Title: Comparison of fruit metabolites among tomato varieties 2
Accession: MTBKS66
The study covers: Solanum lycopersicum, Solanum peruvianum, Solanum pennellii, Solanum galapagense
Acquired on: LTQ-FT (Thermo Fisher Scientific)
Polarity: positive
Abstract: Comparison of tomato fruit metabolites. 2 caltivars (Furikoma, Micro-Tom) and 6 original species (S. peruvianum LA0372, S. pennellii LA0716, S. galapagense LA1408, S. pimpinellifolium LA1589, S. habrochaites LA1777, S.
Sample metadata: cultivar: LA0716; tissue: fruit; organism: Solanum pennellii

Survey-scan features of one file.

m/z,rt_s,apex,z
1141.668,2894,1.9e4,-
756.561,2895,8.2e4,1
355.286,2895,3.8e4,-
506.335,2895,2.6e4,-
740.499,2895,1.8e4,-
782.574,2895,1.3e4,-
1015.568,2895,1.2e4,-
810.922,2899,1.2e5,-
379.040,2899,8.1e4,-
1045.607,2906,3.9e4,1
878.361,2906,3.7e4,-
880.357,2906,3.1e4,-
249.206,2906,1.7e4,-
520.340,2906,1.5e4,-
541.280,2908,3.1e4,-
520.351,2910,1.2e5,-
1036.690,2910,1.0e5,1
1112.614,2910,7.5e4,-
969.623,2910,2.0e4,-
609.260,2910,1.4e4,-
332.679,2912,4.3e4,2
737.501,2912,3.4e4,-
1005.608,2912,2.7e4,1
1027.630,2914,1.8e5,1
1005.645,2914,1.8e5,1
773.461,2914,4.1e4,2
1022.699,2914,3.8e4,-
1050.704,2914,1.8e4,-
1022.723,2914,1.5e4,1
879.362,2914,1.4e4,-
573.378,2914,1.3e4,-
1022.634,2916,9.4e4,1
308.002,2916,2.4e4,-
587.395,2916,2.3e4,-
1024.615,2916,1.9e4,2
1244.860,2916,1.6e4,-
309.999,2919,3.0e4,-
534.367,2919,2.2e4,-
1043.564,2919,1.9e4,-
1103.716,2919,1.3e4,-
340.665,2919,1.2e4,-
332.679,2923,3.7e4,-
1029.592,2923,2.3e4,-
1112.561,2923,1.3e4,-
401.256,2925,4.1e4,-
708.389,2925,2.5e4,-
1044.566,2925,1.4e4,-
506.335,2925,1.4e4,-
236.184,2927,9.5e4,-
811.927,2931,1.4e4,-
726.484,2935,5.9e4,1
691.446,2935,5.4e4,1
485.325,2935,1.5e4,-
415.271,2937,9.6e4,1
485.305,2937,7.2e4,1
503.325,2937,4.8e4,-
525.306,2937,2.8e4,-
1111.609,2938,1.2e5,-
782.574,2938,1.3e4,-
1113.617,2940,2.3e4,-
387.238,2942,2.2e4,-
1029.636,2945,3.1e4,-
709.456,2945,1.6e4,-
333.180,2945,1.5e4,-
1044.603,2947,1.0e5,-
1022.634,2947,8.4e4,1
308.001,2947,2.5e4,-
1043.564,2947,2.1e4,-
520.340,2947,1.9e4,-
587.394,2947,1.7e4,-
1025.120,2947,1.5e4,-
969.624,2947,1.5e4,-
573.378,2947,1.4e4,-
1036.688,2949,1.1e5,1
236.185,2949,9.2e4,-
878.358,2949,3.4e4,1
1240.830,2949,3.0e4,1
1050.702,2949,2.6e4,-
737.500,2949,2.3e4,-
499.329,2951,1.1e5,1
1062.083,2951,3.2e4,-
555.295,2951,1.9e4,-
1041.641,2951,1.8e4,-
1057.615,2951,1.3e4,-
534.367,2953,5.1e4,-
1125.619,2953,2.0e4,1
1027.589,2953,1.8e4,-
1036.649,2953,1.2e4,-
332.679,2955,4.1e4,-
401.255,2955,3.9e4,-
721.457,2955,1.7e4,-
708.054,2960,2.7e4,-
249.206,2960,1.4e4,-
738.481,2960,1.3e4,-
658.512,2960,1.2e4,-
609.271,2964,6.3e4,-
308.001,2964,2.9e4,-
810.399,2964,1.2e4,2
738.511,2966,1.5e5,-
610.289,2966,1.5e5,-
810.420,2966,1.2e5,2
266.233,2966,1.6e4,-
609.293,2967,3.1e4,-
540.614,2969,6.3e4,3
378.040,2969,4.5e4,-
936.670,2969,1.7e4,-
739.514,2971,5.7e4,1
607.267,2971,1.2e4,-
614.488,2973,1.7e4,-
738.494,2973,1.6e4,1
1043.561,2975,1.7e4,1
482.407,2975,1.3e4,-
332.679,2977,5.0e4,-
1240.831,2977,2.7e4,-
708.055,2977,1.8e4,-
587.394,2977,1.8e4,-
415.271,2979,1.3e5,1
1022.634,2979,1.1e5,1
1022.720,2979,2.1e4,1
520.342,2979,1.6e4,-
520.352,2981,1.6e5,1
878.365,2981,5.8e4,1
773.463,2981,5.1e4,2
1050.711,2981,4.3e4,-
1075.709,2981,2.5e4,-
541.282,2981,2.4e4,-
1111.585,2981,2.0e4,1
1036.667,2981,1.3e4,-
1495.757,2981,1.2e4,-
1111.614,2984,1.2e5,1
737.505,2984,5.8e4,-
969.632,2984,5.7e4,1
332.679,2984,4.7e4,2
1005.604,2984,2.1e4,1
1007.660,2984,1.9e4,-
573.379,2984,1.8e4,-
336.328,2984,1.7e4,-
1033.119,2984,1.4e4,2
875.837,2984,1.4e4,-
525.308,2984,1.4e4,-
550.799,2984,1.3e4,-
485.324,2984,1.2e4,-
572.314,2986,1.3e4,-
285.134,2986,1.2e4,-
1062.087,2988,1.8e4,-
1043.570,2988,1.4e4,-
1046.614,2988,1.2e4,-
1005.649,2990,1.4e5,1
340.665,2990,1.3e4,-
570.461,2992,1.8e4,-
542.812,2992,1.4e4,-
438.382,2992,1.1e4,-
236.184,3001,9.3e4,-
1139.662,3001,6.8e4,-
772.480,3001,3.0e4,-
381.036,3001,2.4e4,-
394.354,3001,1.2e4,-
308.001,3003,2.5e4,-
936.667,3003,2.5e4,-
1141.666,3003,2.2e4,-
607.267,3003,1.3e4,-
595.532,3003,1.2e4,-
499.328,3004,6.8e4,-
377.038,3004,1.4e4,-
1125.619,3006,4.0e4,1
419.317,3006,1.9e4,-
526.433,3006,1.7e4,-
757.586,3006,1.4e4,-
339.686,3006,1.2e4,-
1069.086,3006,1.2e4,-
1051.704,3008,2.3e4,-
499.320,3008,1.3e4,1
673.483,3008,1.2e4,-
773.484,3008,1.2e4,-
937.670,3008,1.2e4,-
380.033,3010,1.7e5,-
376.034,3010,8.5e4,-
540.614,3010,8.4e4,3
609.271,3010,7.3e4,1
309.999,3010,2.3e4,-
810.397,3010,1.4e4,2
810.420,3012,1.3e5,2
391.285,3012,2.5e4,-
1103.707,3012,1.3e4,-
379.040,3015,9.0e4,-
818.416,3015,1.2e4,-
1062.080,3017,2.6e4,-
381.036,3017,2.4e4,-
482.407,3017,1.5e4,-
520.350,3020,1.0e5,1
332.679,3020,3.5e4,2
1041.637,3020,1.7e4,-
438.381,3020,1.2e4,-
1022.634,3022,9.5e4,1
415.270,3022,9.5e4,1
1028.633,3022,9.2e4,-
1023.703,3022,1.7e4,-
486.308,3022,1.5e4,-
1022.720,3022,1.3e4,-
541.282,3024,2.5e4,-
